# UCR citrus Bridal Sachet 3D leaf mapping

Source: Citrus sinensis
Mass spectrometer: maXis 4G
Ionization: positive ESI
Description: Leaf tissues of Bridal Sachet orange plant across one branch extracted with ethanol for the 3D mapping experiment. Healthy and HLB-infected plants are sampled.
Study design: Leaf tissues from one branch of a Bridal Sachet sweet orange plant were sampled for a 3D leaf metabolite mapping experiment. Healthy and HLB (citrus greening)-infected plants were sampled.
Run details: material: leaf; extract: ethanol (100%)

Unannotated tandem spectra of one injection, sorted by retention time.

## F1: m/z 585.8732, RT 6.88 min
Product m/z  RA
89.0556  37
131.0663  23
133.0848  100
138.1059  21
139.0175  17
155.0930  21
177.1111  52
188.1068  31
206.9275  18
221.1306  23
254.1525  24
265.1694  36
298.6728  18
307.1665  17
315.2208  18
339.7173  24
348.2619  22
396.1985  18
450.2003  18
481.2563  22
482.2924  24
519.8267  22
564.3582  22
566.3581  27
574.8958  19
577.8575  26
583.3804  23
585.8800  71

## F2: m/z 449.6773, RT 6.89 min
Product m/z  RA
84.0398  19
102.0516  7
130.0465  40
153.1273  7
156.0664  11
166.0805  7
177.0310  10
186.0603  7
209.0139  7
243.0431  17
259.1096  8
261.1328  7
314.9363  7
340.1731  9
355.0743  8
363.4333  8
366.6551  7
409.1963  7
418.1615  10
419.1613  7
424.7346  8
429.2581  9
439.2556  7
441.1740  14
441.6559  22
442.7943  8
447.2314  9
449.6788  100

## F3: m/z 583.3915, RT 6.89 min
Product m/z  RA
89.0567  25
133.0823  21
155.1019  15
171.0664  16
175.1051  9
177.1135  8
188.0988  12
199.1238  10
221.1382  18
243.1206  9
252.1607  13
254.1421  21
259.2054  17
263.2376  9
287.1756  16
290.2329  8
295.6900  11
311.0372  8
323.1241  10
342.0821  16
342.2020  14
348.2309  9
349.1850  10
397.2614  9
401.0794  10
540.1847  11
547.3362  10
581.3608  100

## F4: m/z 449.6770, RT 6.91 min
Product m/z  RA
84.0399  31
130.0480  34
156.0661  14
159.1184  16
171.0622  14
231.2123  23
309.9314  14
313.2080  14
322.2006  18
335.0399  13
337.2388  13
355.1409  16
361.0975  15
364.2586  16
365.1662  13
367.1685  14
369.1551  26
379.9936  15
383.2863  14
389.2160  14
406.8680  16
407.9247  16
409.1589  19
434.1558  14
434.7873  21
441.9464  16
446.1539  20
449.6776  100

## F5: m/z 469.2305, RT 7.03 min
Product m/z  RA
76.0381  12
109.0957  11
171.0218  16
175.1298  13
186.1179  14
189.0757  12
191.0169  13
192.0268  10
201.1159  12
215.0900  11
281.1763  11
299.1611  11
321.1116  18
322.1162  42
331.1239  13
333.1676  10
351.1973  10
356.1878  13
357.1618  14
380.9199  10
396.2235  14
453.2807  19
459.7357  18
460.1739  14
460.2203  82
460.7260  100
461.2201  23
469.2299  34

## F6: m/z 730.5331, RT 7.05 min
Product m/z  RA
83.0197  48
99.0722  48
115.0693  29
117.0880  26
158.0168  40
175.1439  46
215.1308  38
221.1395  40
231.1553  35
233.1899  28
261.0839  29
327.9261  40
364.3356  46
366.9706  45
372.8279  29
384.9525  29
491.1738  26
585.7247  28
612.7885  31
626.6925  29
639.3407  26
646.3578  35
656.3119  32
695.4950  38
717.4119  35
728.4130  66
728.5814  31
730.5390  100

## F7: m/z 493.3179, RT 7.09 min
Product m/z  RA
95.0808  10
145.0303  8
145.0410  8
150.9963  8
151.1418  11
177.0401  10
187.0293  11
239.2444  7
243.1310  9
248.0110  8
248.1301  8
254.1419  8
273.1653  7
289.0678  18
314.2787  14
331.2884  12
348.6771  9
371.0166  8
385.2567  11
389.0156  10
401.1249  9
412.1669  7
444.1963  12
468.8441  11
473.2898  9
473.3210  11
486.8271  9
493.3175  100

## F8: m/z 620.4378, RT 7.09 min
Product m/z  RA
79.0372  9
129.0517  13
133.0865  24
149.0890  10
165.0547  15
165.0957  14
203.1430  10
219.9609  9
233.2016  16
250.8404  10
275.2375  9
277.2162  30
288.9217  15
307.1531  15
315.1793  11
337.2629  11
397.1324  13
422.6542  13
430.0837  12
446.1909  11
543.3900  14
550.2662  10
599.3705  13
603.4050  26
604.4028  16
617.3422  18
617.3754  14
620.4441  100

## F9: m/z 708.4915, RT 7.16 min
Product m/z  RA
87.0351  6
87.0489  6
103.0380  6
133.0837  10
157.1042  5
221.1337  7
243.1179  8
271.1544  8
309.2407  6
363.2122  7
373.1369  6
421.2402  6
434.1056  5
507.1668  7
527.2838  6
538.6805  5
543.3701  13
563.1094  7
565.1353  5
627.0222  8
630.2554  7
649.1292  6
652.7348  5
656.7970  13
659.0480  5
662.3355  6
670.3490  6
708.4850  100

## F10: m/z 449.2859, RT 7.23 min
Product m/z  RA
89.0553  42
127.0548  52
131.0818  35
199.0958  58
206.9547  35
210.8852  31
238.1513  100
242.9916  46
257.1277  37
284.9227  35
285.0977  62
308.1546  44
337.1124  77
347.1521  54
364.1481  29
373.8492  38
380.3207  35
380.8531  42
386.1010  42
391.0876  27
404.2058  67
405.2087  33
407.1916  60
430.8710  33
435.2802  35
437.0439  65
447.0331  27
447.2430  33

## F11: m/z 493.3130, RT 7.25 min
Product m/z  RA
139.8828  3
148.0845  6
149.0073  5
175.1109  6
176.0825  6
192.1454  6
207.0492  7
218.0850  6
229.1925  5
243.1275  3
261.1040  4
307.0925  7
313.1453  5
315.2191  7
332.2218  6
343.0500  8
381.1938  5
399.0698  5
399.1830  10
407.1830  4
409.1441  5
434.1866  8
438.1708  10
457.2578  5
470.2624  8
491.0087  5
491.2894  4
493.3175  100

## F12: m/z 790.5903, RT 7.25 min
Product m/z  RA
117.0879  63
150.0890  20
171.1161  27
175.1314  100
195.1298  19
207.1328  19
233.1794  31
275.1940  20
282.1779  19
322.9469  24
403.0822  29
403.1192  21
408.2273  23
413.1100  19
444.1860  33
465.3275  22
488.8100  22
556.3472  19
571.7407  20
672.6337  21
705.3467  46
706.3593  20
722.2933  23
730.3763  22
751.3095  24
751.4793  23
773.5618  62
790.5916  88

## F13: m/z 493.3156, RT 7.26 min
Product m/z  RA
89.0549  7
145.0239  7
184.0677  6
215.0882  8
223.1332  5
235.1157  5
246.0647  4
299.1135  4
318.0702  7
323.1523  5
324.9405  5
325.1373  8
329.2040  5
331.2155  7
349.1758  5
364.3650  6
398.2053  4
399.1807  4
401.2498  4
404.9108  4
426.8670  6
432.0432  4
433.9424  4
446.2051  5
473.3160  7
484.7346  6
486.8510  4
493.3175  100

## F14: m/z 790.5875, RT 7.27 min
Product m/z  RA
79.0487  13
82.0256  14
89.0560  15
115.0728  17
117.0867  43
119.0753  19
135.1125  14
175.1315  28
180.0748  11
209.0427  13
225.0029  11
233.1929  14
257.1891  32
275.2041  16
281.1531  13
281.1773  14
321.0871  11
322.9047  11
351.2607  12
385.0831  12
385.1863  12
416.1180  11
432.1280  15
438.3618  16
454.2626  13
705.3447  27
706.3099  14
790.5914  100

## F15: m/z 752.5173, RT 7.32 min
Product m/z  RA
87.0391  6
150.0637  10
179.0916  8
199.0929  7
211.1335  7
233.1906  14
263.0647  10
277.2224  7
321.2557  9
331.1587  6
336.8530  10
369.1772  8
382.8827  7
430.7616  8
521.6136  6
556.2120  8
618.8196  7
676.1997  11
680.1086  7
694.3265  8
735.4987  23
737.5273  9
748.5093  6
749.3637  7
749.4741  10
749.5312  27
750.1083  10
752.5255  100

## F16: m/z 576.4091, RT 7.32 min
Product m/z  RA
89.0555  33
134.0866  9
165.0901  18
177.0063  13
177.0556  10
177.1155  13
222.1433  12
233.1885  32
277.2175  34
299.2101  14
300.1747  10
315.2428  12
328.6662  9
346.7298  18
349.0937  8
359.2126  13
374.1396  10
374.1855  7
395.1862  8
395.2045  11
424.1508  9
431.8932  7
432.0629  11
470.9380  7
527.0101  13
533.0060  8
559.3928  42
576.4163  100

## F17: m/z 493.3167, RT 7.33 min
Product m/z  RA
85.1025  6
87.0446  4
124.0776  7
165.1149  4
176.1003  5
177.0548  5
177.1102  18
187.0372  9
233.1914  5
259.0660  7
261.0876  5
332.0042  4
332.2233  6
349.1031  8
356.9763  4
377.0831  4
421.2003  4
423.9605  5
430.7720  5
430.9228  5
441.1970  6
446.7286  10
466.9458  6
473.3482  4
478.3280  4
490.3569  5
491.2915  6
493.3198  100

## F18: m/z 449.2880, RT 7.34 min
Product m/z  RA
89.0582  9
149.0111  7
149.1293  7
167.0111  5
178.1159  6
221.1334  4
225.0490  6
232.9513  6
279.9046  9
285.1002  5
287.0397  8
321.9338  6
329.0887  7
337.1788  9
347.1664  6
355.1407  4
373.2121  7
384.2319  8
394.9028  4
398.2063  7
401.4370  11
411.1990  5
420.9745  5
428.9196  4
446.6668  6
447.2703  20
449.2920  100

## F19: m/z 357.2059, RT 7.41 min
Product m/z  RA
113.1296  7
131.0020  7
133.0832  5
148.9898  6
167.1312  9
184.0793  6
188.0217  14
195.0437  11
220.9398  7
227.1297  16
262.1817  11
262.9305  9
275.2036  8
278.0987  9
279.1299  8
280.9323  8
284.8922  6
291.1418  9
303.1440  4
315.6717  4
332.0996  4
341.2178  7
355.2348  7
357.2065  100

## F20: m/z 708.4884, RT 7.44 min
Product m/z  RA
89.0370  3
89.0552  7
121.0381  3
131.0542  3
131.0751  4
177.1132  10
221.1394  3
233.1931  13
234.1978  3
246.9295  5
253.1330  3
265.1467  3
277.2154  5
281.1157  3
307.1943  3
309.1833  3
371.2466  3
453.3262  2
458.1243  3
509.1563  2
515.3655  3
579.3398  3
625.9718  3
648.4388  3
691.4667  17
692.4632  6
693.5019  3
708.4957  100

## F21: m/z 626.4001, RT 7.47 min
Product m/z  RA
89.0573  12
121.0659  10
121.0955  9
133.0819  7
175.1278  8
261.2283  7
284.2434  8
299.1174  7
300.1298  6
312.9257  6
361.2307  9
373.1046  6
419.2445  7
421.0947  7
477.2140  6
502.5290  7
535.2219  6
562.8285  7
563.3369  6
564.3472  7
572.5223  8
586.2841  6
613.3262  6
621.8920  9
623.0278  7
623.9427  7
624.4159  8
626.4001  100

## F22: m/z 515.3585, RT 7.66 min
Product m/z  RA
89.0554  40
121.0569  14
133.0839  62
134.0887  9
165.0895  17
167.1048  14
177.1136  31
187.0564  9
191.1049  9
205.1942  11
209.1158  24
221.1446  12
233.1911  62
234.1903  19
271.1539  14
277.2180  29
278.2193  11
299.2948  10
321.2412  14
403.2359  93
404.2417  24
427.3039  9
452.7983  11
472.3413  11
509.3485  14
512.3834  12
513.4030  9
515.3636  100

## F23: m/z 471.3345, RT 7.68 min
Product m/z  RA
89.0547  20
115.0503  10
121.0642  34
131.0682  12
133.0832  73
147.0739  12
165.0895  30
177.1011  12
209.1153  29
227.1239  11
229.0610  10
233.1892  15
247.0622  11
271.1549  13
277.2145  36
277.2481  10
278.2235  16
293.9166  14
313.9174  10
357.9416  10
359.2120  100
360.2226  23
362.9147  13
425.2814  16
427.3064  10
439.2387  10
455.7133  16
471.3354  91

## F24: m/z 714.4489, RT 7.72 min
Product m/z  RA
90.0592  2
133.0862  2
155.0678  3
171.0670  3
199.0993  4
202.0824  2
209.1151  3
232.0859  2
243.1252  3
261.2347  2
278.1725  2
287.1469  3
303.1383  3
375.1986  4
419.2293  3
479.2511  2
507.2784  2
539.3074  2
539.3780  2
547.2622  2
557.3956  3
568.9183  2
641.3547  2
673.5679  2
710.4913  6
711.4999  4
711.7484  2
714.4487  100

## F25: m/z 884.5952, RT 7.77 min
Product m/z  RA
89.0557  25
133.0687  7
133.0858  7
165.0712  8
165.0911  12
172.0705  7
219.1240  7
221.1402  7
229.1463  9
233.1904  43
234.1909  7
235.1393  6
246.0980  7
259.2067  7
270.0273  8
271.1511  7
277.2150  19
283.0555  8
321.2398  8
437.2021  6
547.4218  8
693.3781  6
714.4925  7
765.4509  7
820.6007  7
867.5713  10
868.5640  13
884.5959  100

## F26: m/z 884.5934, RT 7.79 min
Product m/z  RA
87.0359  5
89.0457  8
89.0600  7
121.0620  8
130.0724  4
133.0892  4
135.0641  4
145.1050  4
147.0811  5
149.0939  6
165.0929  8
177.1097  7
233.1898  17
233.2209  5
255.1654  6
277.2075  6
321.2438  7
344.0624  4
349.2476  5
396.9770  7
485.3048  6
495.8816  4
498.7160  4
557.3916  5
647.7034  5
867.5574  7
868.5490  9
884.5961  100

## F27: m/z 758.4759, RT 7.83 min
Product m/z  RA
89.0541  4
91.0578  3
117.0877  3
171.0686  3
183.0924  3
199.0919  6
207.0512  3
215.0922  6
234.1955  3
243.1185  7
243.1490  3
259.1173  3
260.1189  3
280.8965  3
287.1534  3
303.1324  5
371.9809  3
391.2932  4
404.8185  3
419.2299  7
507.2746  16
523.2770  3
685.3681  6
754.2888  3
754.5260  14
755.5288  7
756.5073  4
758.4711  100

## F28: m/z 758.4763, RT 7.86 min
Product m/z  RA
126.0594  3
133.0827  5
172.0697  3
188.0379  3
202.0781  3
233.1974  3
240.1161  3
243.1169  4
246.1035  3
247.0893  3
258.1878  3
262.1038  3
298.9490  2
347.1672  5
361.2238  4
421.2537  4
424.1533  2
435.2257  3
448.2430  3
507.2716  6
523.2738  5
664.9564  3
754.5359  3
755.4298  4
755.5274  4
755.5680  3
756.5230  3
758.4742  100

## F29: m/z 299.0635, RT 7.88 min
Product m/z  RA
125.0350  18
164.9848  14
170.0635  27
181.9415  8
191.9510  11
196.0999  22
225.0606  14
233.0682  11
248.9974  25
251.0835  14
257.0687  9
267.0130  17
276.9442  21
277.0945  16
281.0391  7
283.0290  27
283.9544  8
284.0283  12
285.0294  12
299.0646  100

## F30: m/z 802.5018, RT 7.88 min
Product m/z  RA
171.0565  4
187.1472  3
244.1129  3
257.1487  3
265.1631  3
271.1491  3
287.1450  6
288.1432  3
294.0177  3
303.1397  3
330.8188  3
342.1755  3
375.1644  4
435.1920  3
479.2334  3
488.1590  5
567.3040  7
630.7815  3
636.9378  3
650.1237  3
685.1937  3
729.4081  3
739.4081  3
739.7763  3
798.5635  7
799.5190  3
799.5859  5
802.5061  100

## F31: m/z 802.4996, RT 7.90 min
Product m/z  RA
89.0604  3
163.0715  2
167.0342  2
202.0072  2
215.0983  4
232.2135  2
233.1955  2
243.1005  3
243.1189  2
262.0946  3
273.1381  3
287.1489  5
301.1413  2
331.1718  4
343.2030  3
391.1853  4
435.2158  3
437.2301  2
470.9847  3
479.2432  4
523.2678  2
551.3061  4
567.3016  5
568.3113  3
669.4236  2
798.5450  9
799.5471  5
802.4998  100

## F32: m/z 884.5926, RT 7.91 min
Product m/z  RA
89.0558  13
133.0840  8
147.0767  5
149.0897  5
159.1155  7
219.0534  7
233.1822  6
239.2374  6
246.1073  5
265.1607  10
271.2134  7
273.1183  8
276.1274  7
277.2190  20
301.1718  9
303.1399  7
323.2576  8
409.1970  6
424.2187  6
464.2631  7
523.4006  10
567.9182  6
655.0576  5
665.4326  8
670.9613  5
732.5396  7
817.6537  6
884.5865  100

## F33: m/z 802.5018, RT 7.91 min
Product m/z  RA
101.0586  5
140.0800  3
162.1182  3
179.1233  3
193.1129  3
199.0898  5
213.0855  3
233.0623  3
233.1884  4
259.0871  4
259.1386  3
259.2057  3
271.1292  4
279.9513  4
287.1515  5
361.2368  3
416.0336  4
463.2553  4
486.1798  4
504.3342  3
507.2816  5
567.2944  4
729.3909  5
730.4028  3
781.5004  4
798.5353  11
800.5579  4
802.5008  100

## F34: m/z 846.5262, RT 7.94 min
Product m/z  RA
117.0955  7
139.0723  6
149.0954  6
154.9300  6
161.1102  6
165.0865  6
175.1334  5
201.0455  7
233.1746  11
243.1236  14
264.1008  6
271.1519  7
284.0782  7
339.9406  7
378.0927  5
435.2074  7
503.3417  7
587.2189  6
612.3381  7
625.4201  6
675.7692  7
706.5920  6
774.4260  7
807.9988  8
842.5655  23
843.5755  11
844.3491  9
846.5242  100

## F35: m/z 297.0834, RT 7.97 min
Product m/z  RA
126.0424  37
172.0356  41
190.0310  54
192.0019  24
195.9956  27
206.9874  37
207.0312  16
209.0165  48
211.0124  27
211.1173  27
213.9204  25
214.0950  38
217.0748  18
224.0243  22
226.0431  58
229.1081  33
256.9056  24
266.0258  47
266.9987  76
269.0048  35
275.1507  28
281.0485  94
282.0530  73
283.0289  100
284.0319  30
285.1655  51

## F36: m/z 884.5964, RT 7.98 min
Product m/z  RA
118.9928  6
121.0638  5
123.1126  5
133.0992  6
136.0816  5
149.0871  12
200.9194  5
233.1808  9
234.1992  6
259.1167  6
262.0976  5
275.0230  5
275.2362  5
309.2207  5
314.2837  6
368.1759  7
395.8613  7
414.1681  6
433.7271  9
441.2731  5
505.1971  6
527.3099  6
559.4030  6
563.3935  5
656.3492  5
738.8066  6
777.7325  6
884.5969  100

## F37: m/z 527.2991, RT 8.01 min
Product m/z  RA
87.0379  11
95.0454  12
121.0600  29
135.1142  15
138.0867  12
147.0749  18
165.0923  38
177.1167  13
178.1190  10
203.0149  9
233.1878  85
243.1485  14
247.1259  20
274.9229  12
277.2176  45
283.0661  16
303.1640  40
323.1277  12
330.9747  29
372.9651  21
464.0156  11
486.7086  15
497.7859  18
515.3570  28
524.3561  11
525.2645  29
525.2946  23
527.3054  100

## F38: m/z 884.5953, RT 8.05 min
Product m/z  RA
90.0657  8
121.0603  10
133.0820  27
147.0796  11
165.0893  9
189.1585  8
217.0739  8
233.1955  13
253.1532  8
261.0929  10
277.1693  9
277.2138  14
303.2401  13
327.2016  10
362.0415  9
441.2641  8
453.2160  16
523.3712  10
524.4110  21
542.4205  8
587.7020  9
624.2419  11
751.3623  10
811.9042  10
859.9846  9
881.4872  8
882.5999  9
884.5968  100

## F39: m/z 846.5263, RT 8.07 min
Product m/z  RA
119.0456  11
210.9673  10
216.0932  10
231.0479  11
232.0882  19
239.2498  12
271.1703  15
277.2322  10
308.0866  10
313.2729  13
350.2317  11
354.2036  11
430.2241  18
443.8427  10
457.2275  10
523.4739  14
524.3760  15
667.4473  16
717.2004  12
774.4302  14
808.0241  13
814.4762  12
829.4916  10
842.3179  13
842.4613  11
842.5882  38
843.5402  15
846.5273  100

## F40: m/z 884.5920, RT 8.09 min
Product m/z  RA
87.0376  10
105.0711  8
117.0894  7
135.0827  9
147.0871  8
161.1349  7
175.1454  11
193.1148  7
197.1149  6
233.1864  22
249.0591  7
258.2313  6
277.2188  19
278.2161  7
308.1223  6
365.2332  6
397.1691  10
463.0276  6
541.4260  6
573.7202  6
669.4395  7
790.8215  6
793.5126  7
839.2822  7
845.3338  7
867.5585  9
868.6075  7
884.5958  100

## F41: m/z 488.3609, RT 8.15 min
Product m/z  RA
89.0558  7
113.1293  4
121.0630  8
133.0855  20
134.0870  6
165.0893  19
179.0998  3
199.1021  3
199.1256  4
209.1171  5
231.1835  3
233.1945  11
265.1588  4
277.2180  16
278.2221  3
281.1150  5
315.1884  4
359.2100  31
360.1983  5
367.1943  3
409.2573  4
450.1847  3
453.7704  3
471.3338  100
472.3373  28
473.3352  7
486.7862  4
488.3640  88

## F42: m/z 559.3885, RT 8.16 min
Product m/z  RA
89.0556  34
90.0581  29
121.0614  21
123.0750  9
133.0850  58
147.0783  19
165.0933  15
177.1056  17
188.0502  12
193.1223  15
209.1155  12
230.1547  13
232.1728  9
233.1912  18
234.2076  15
253.1561  10
256.1655  10
275.2449  12
277.2136  45
309.1961  9
315.1846  13
359.2069  10
365.2651  10
369.4167  12
447.2546  31
471.2065  11
547.3278  10
559.3910  100

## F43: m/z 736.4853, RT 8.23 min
Product m/z  RA
81.0644  9
88.0452  7
89.0575  22
121.0622  10
133.0828  18
149.1119  7
176.1010  7
205.1049  7
212.1345  6
233.1835  22
234.1940  10
259.2017  7
275.0204  11
277.2118  10
321.2439  7
365.2745  8
457.1764  8
511.2534  7
557.2499  7
575.4357  8
595.0818  8
603.2601  7
616.6928  8
623.3668  12
669.4006  7
695.8654  8
719.7093  8
736.4843  100

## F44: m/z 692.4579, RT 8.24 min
Product m/z  RA
87.0387  12
89.0523  13
93.0655  12
115.0532  9
117.0683  7
121.0557  13
123.0794  7
133.0799  19
135.1151  9
147.0789  17
148.0803  7
175.0983  18
177.1108  25
205.1053  20
233.1913  30
241.0914  8
277.2176  38
278.2232  9
299.2361  9
321.2491  8
477.4420  8
527.3813  10
541.3751  7
579.3613  8
597.1368  7
647.4431  13
689.4115  8
692.4617  100

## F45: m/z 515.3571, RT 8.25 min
Product m/z  RA
85.1109  13
89.0547  34
90.0580  13
121.0612  18
133.0822  36
135.0807  13
139.1491  12
150.0668  16
167.1036  21
175.0939  14
177.1102  11
188.1000  16
210.1214  13
211.1435  13
221.1389  32
244.9054  10
249.9815  9
277.2157  12
286.9521  9
296.7242  12
320.1798  14
342.8861  10
403.2343  57
404.2386  12
405.2637  11
470.9265  9
505.2704  12
515.3627  100

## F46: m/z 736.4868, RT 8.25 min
Product m/z  RA
89.0551  7
102.0655  9
121.0582  9
133.0646  7
133.0878  30
135.0773  7
161.1172  7
175.0920  6
177.1132  24
209.1225  6
233.1939  43
242.8885  7
255.1576  8
277.2193  26
278.2214  13
307.1626  8
321.2522  19
397.2504  7
427.7824  9
475.3106  9
517.2891  10
538.2885  7
559.3692  7
575.3799  7
603.3596  10
669.3850  7
722.4799  9
736.4904  100

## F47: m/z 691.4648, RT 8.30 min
Product m/z  RA
89.0516  22
131.0636  18
133.0815  42
133.0985  35
165.0940  24
175.1035  18
177.1114  48
193.1017  24
217.1386  19
221.1353  16
227.1270  27
233.1914  65
236.2009  25
237.0630  16
267.0017  16
275.2386  17
277.2178  100
283.1611  18
288.9169  30
303.2373  17
316.9696  19
321.2469  35
387.2086  17
529.3495  20
559.4269  18
615.1752  21
689.8416  20
691.4735  66

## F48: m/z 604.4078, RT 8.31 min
Product m/z  RA
89.0544  5
131.0669  3
133.0807  9
147.0786  4
165.0945  2
177.1105  4
193.1212  2
209.1129  2
221.1353  2
233.1879  11
234.1955  2
253.1431  2
265.1657  3
277.2164  11
298.1679  2
309.1849  2
311.1853  2
315.3604  3
321.2450  7
365.2766  2
438.6527  2
491.2965  4
492.2803  2
515.3448  2
559.3879  2
560.3888  4
596.8705  2
604.4059  100

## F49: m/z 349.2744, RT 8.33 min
Product m/z  RA
89.0541  4
123.0784  32
135.0754  12
147.1083  5
179.1427  8
180.1437  4
183.1154  5
266.0867  3
275.1044  4
282.9252  4
289.2412  4
293.1784  2
293.2118  23
294.1980  3
295.2506  3
331.2683  7
349.2777  100

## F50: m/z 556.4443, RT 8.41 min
Product m/z  RA
87.0396  3
89.0562  33
111.1124  6
117.0900  3
121.0592  8
133.0862  20
177.1152  12
221.1402  11
233.1929  3
257.0289  3
257.2419  7
265.1557  7
277.2220  7
282.1887  3
291.9494  3
301.2693  7
363.3184  8
371.2301  6
372.2327  6
447.2628  7
495.3892  4
535.3209  3
539.4175  59
540.4194  21
541.4113  4
541.4367  5
553.3239  7
556.4476  100

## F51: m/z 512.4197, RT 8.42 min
Product m/z  RA
89.0554  18
113.1281  2
117.0922  5
133.0847  30
149.1373  3
165.0882  2
177.1123  9
178.1000  3
179.1057  5
205.1394  3
257.2491  7
277.2212  6
301.2720  5
305.0064  3
321.2397  7
327.2055  10
328.2070  4
352.0001  2
403.2403  7
407.3509  2
471.3669  2
473.6958  2
495.3932  100
496.3983  25
497.4038  8
498.4703  2
509.2951  3
512.4197  70
